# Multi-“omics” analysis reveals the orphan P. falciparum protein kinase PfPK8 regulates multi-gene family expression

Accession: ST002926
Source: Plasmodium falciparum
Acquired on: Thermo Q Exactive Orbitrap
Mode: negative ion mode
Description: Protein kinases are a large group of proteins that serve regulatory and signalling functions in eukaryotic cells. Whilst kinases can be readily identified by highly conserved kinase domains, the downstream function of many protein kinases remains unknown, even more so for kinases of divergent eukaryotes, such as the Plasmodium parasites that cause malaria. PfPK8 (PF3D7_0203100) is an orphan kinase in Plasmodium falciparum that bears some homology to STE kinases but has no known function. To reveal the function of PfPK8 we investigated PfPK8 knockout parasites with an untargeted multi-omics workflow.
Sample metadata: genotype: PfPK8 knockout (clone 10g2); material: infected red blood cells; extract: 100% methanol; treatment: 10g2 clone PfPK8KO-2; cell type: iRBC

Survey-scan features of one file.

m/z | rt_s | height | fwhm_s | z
431.251 | 468 | 2.1e5 | 5 | -
229.108 | 468 | 2.0e5 | 6 | -
213.114 | 468 | 2.0e5 | 11 | -
366.214 | 468 | 2.0e5 | 5 | -
325.184 | 468 | 2.0e5 | 38 | -
709.487 | 468 | 2.0e5 | 5 | -
246.134 | 468 | 1.9e5 | 4 | -
369.188 | 468 | 1.8e5 | 4 | -
96.970 | 468 | 1.7e5 | 89 | -
114.056 | 468 | 1.7e5 | 252 | -
903.664 | 468 | 1.5e5 | 5 | 1
469.306 | 468 | 1.5e5 | 5 | -
451.831 | 468 | 1.5e5 | 5 | -
245.150 | 468 | 1.3e5 | 5 | -
113.036 | 468 | 1.3e5 | 5 | -
657.417 | 468 | 1.3e5 | 3 | -
281.152 | 468 | 9.9e4 | 6 | -
150.056 | 468 | 6.6e4 | 6 | -
344.036 | 469 | 4.8e5 | 6 | 2
296.082 | 469 | 3.4e5 | 5 | -
812.970 | 469 | 2.3e5 | 6 | 2
258.145 | 469 | 2.0e5 | 6 | -
377.183 | 469 | 1.7e5 | 5 | -
595.419 | 469 | 1.7e5 | 6 | -
481.246 | 469 | 1.5e5 | 6 | -
677.377 | 469 | 1.2e5 | 5 | -
300.291 | 469 | 1.2e5 | 3 | -
288.156 | 469 | 1.2e5 | 15 | -
436.283 | 469 | 1.1e5 | 5 | -
612.870 | 469 | 1.1e5 | 6 | -
295.141 | 469 | 1.0e5 | 6 | -
191.083 | 469 | 9.6e4 | 6 | -
230.139 | 469 | 9.3e4 | 4 | -
103.040 | 469 | 9.1e4 | 19 | -
501.665 | 470 | 4.0e5 | 7 | -
87.008 | 470 | 3.8e5 | 10 | -
515.679 | 470 | 2.0e5 | 6 | -
943.532 | 470 | 1.7e5 | 6 | -
654.414 | 470 | 1.7e5 | 6 | 2
380.257 | 470 | 1.5e5 | 4 | -
564.316 | 470 | 1.4e5 | 5 | -
653.407 | 470 | 1.3e5 | 6 | -
915.500 | 470 | 1.3e5 | 8 | -
1132.773 | 470 | 1.1e5 | 7 | 1
455.734 | 470 | 1.0e5 | 6 | -
660.278 | 470 | 9.7e4 | 4 | -
688.331 | 470 | 8.4e4 | 12 | -
464.254 | 470 | 8.3e4 | 6 | -
496.268 | 470 | 7.6e4 | 6 | -
256.167 | 470 | 7.5e4 | 5 | -
454.316 | 471 | 3.2e5 | 9 | -
668.931 | 471 | 1.5e5 | 6 | -
941.516 | 471 | 1.0e5 | 8 | 1
438.236 | 471 | 9.6e4 | 58 | -
314.107 | 471 | 7.5e4 | 6 | -
426.286 | 472 | 1.4e5 | 26 | -
536.236 | 472 | 5.4e4 | 22 | -
236.106 | 472 | 5.0e4 | 4 | -
110.008 | 473 | 5.4e4 | 45 | -
877.694 | 474 | 5.2e4 | 15 | -
120.045 | 474 | 5.0e4 | 46 | -
699.493 | 475 | 5.7e4 | 32 | 1
400.253 | 475 | 4.8e4 | 6 | -
850.615 | 475 | 5.9e4 | 42 | -
112.993 | 476 | 1.5e5 | 8 | -
297.066 | 476 | 1.4e5 | 10 | -
100.985 | 477 | 1.2e5 | 9 | -
846.585 | 477 | 6.4e4 | 17 | 1
267.146 | 478 | 2.3e5 | 39 | -
865.572 | 478 | 9.1e4 | 55 | -
849.608 | 478 | 9.0e4 | 44 | -
766.537 | 478 | 7.7e4 | 44 | -
792.549 | 478 | 5.1e4 | 44 | -
760.514 | 479 | 7.8e4 | 35 | -
277.119 | 479 | 5.6e4 | 33 | -
87.008 | 480 | 3.7e5 | 12 | -
674.484 | 480 | 5.4e4 | 28 | -
811.532 | 480 | 5.3e4 | 49 | -
112.979 | 481 | 1.2e5 | 7 | -
714.509 | 482 | 1.2e5 | 13 | -
787.532 | 482 | 6.7e4 | 56 | -
688.494 | 482 | 4.8e4 | 37 | -
730.539 | 483 | 1.1e5 | 66 | -
401.183 | 484 | 1.1e5 | 38 | 1
551.285 | 485 | 5.1e4 | 38 | -
382.173 | 486 | 2.0e5 | 83 | -
218.123 | 486 | 6.6e4 | 36 | -
835.534 | 487 | 9.1e4 | 69 | -
742.542 | 488 | 2.7e5 | 61 | -
132.012 | 488 | 1.4e5 | 33 | -
112.995 | 488 | 1.2e5 | 12 | -
469.196 | 488 | 9.3e4 | 41 | 1
861.550 | 488 | 8.9e4 | 64 | -
200.088 | 488 | 7.5e4 | 28 | -
392.087 | 488 | 6.2e4 | 21 | -
790.551 | 489 | 1.0e5 | 65 | -
483.212 | 489 | 6.3e4 | 31 | -
499.146 | 489 | 6.2e4 | 15 | -
823.588 | 489 | 5.7e4 | 21 | -
453.212 | 489 | 5.2e4 | 38 | -
